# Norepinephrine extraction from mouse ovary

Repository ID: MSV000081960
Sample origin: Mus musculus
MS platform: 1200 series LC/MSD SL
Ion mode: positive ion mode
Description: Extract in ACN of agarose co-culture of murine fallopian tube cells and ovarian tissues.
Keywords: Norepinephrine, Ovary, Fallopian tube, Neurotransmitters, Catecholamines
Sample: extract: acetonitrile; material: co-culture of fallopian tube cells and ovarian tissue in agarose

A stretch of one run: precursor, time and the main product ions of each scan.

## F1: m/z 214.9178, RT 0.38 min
s (>30%)	80.948 84.958 86.992 96.929 159.052
m (10-30%)	90.975 128.096 140.916

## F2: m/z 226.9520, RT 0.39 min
s (>30%)	90.974 91.979
m (10-30%)	85.934 210.097
w (<10%)	91.026

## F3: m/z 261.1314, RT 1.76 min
s (>30%)	84.043 261.131
m (10-30%)	84.958 86.098 112.877 116.962 122.068 137.885 204.097 221.962

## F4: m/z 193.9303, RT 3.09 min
s (>30%)	134.006 134.893
m (10-30%)	135.009 177.996
w (<10%)	72.936 107.049 122.005 135.043 150.001 152.904

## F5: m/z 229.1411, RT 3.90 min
s (>30%)	72.082 76.930 77.006 130.901 146.911 148.903 171.105 173.924 176.011 187.133

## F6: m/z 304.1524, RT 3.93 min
s (>30%)	304.152
m (10-30%)	242.872
w (<10%)	100.933 117.936 133.089 136.966 189.064 248.092 287.126 288.825

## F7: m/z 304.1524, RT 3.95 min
s (>30%)	304.152
m (10-30%)	209.877 220.916 225.835
w (<10%)	51.939 91.053 97.968 200.766

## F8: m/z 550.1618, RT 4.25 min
s (>30%)	182.024 216.062 253.132 329.094 331.105 550.158
m (10-30%)	198.052 269.125 286.108 313.113

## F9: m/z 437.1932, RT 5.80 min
s (>30%)	437.193
w (<10%)	89.041 125.023 185.006 303.120 304.125 419.253 420.257 421.274 422.283

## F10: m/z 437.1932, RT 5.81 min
s (>30%)	437.193
m (10-30%)	303.120
w (<10%)	97.095 167.983 259.092 260.093 296.814 305.125 419.254 421.276

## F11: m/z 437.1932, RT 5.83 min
s (>30%)	437.193
m (10-30%)	303.122
w (<10%)	156.011 191.055 229.073 230.085 259.094 304.123 419.265 421.269

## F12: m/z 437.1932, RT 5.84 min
s (>30%)	437.193
m (10-30%)	303.117
w (<10%)	80.024 84.956 169.050 212.986 259.094 419.229 419.258 421.271
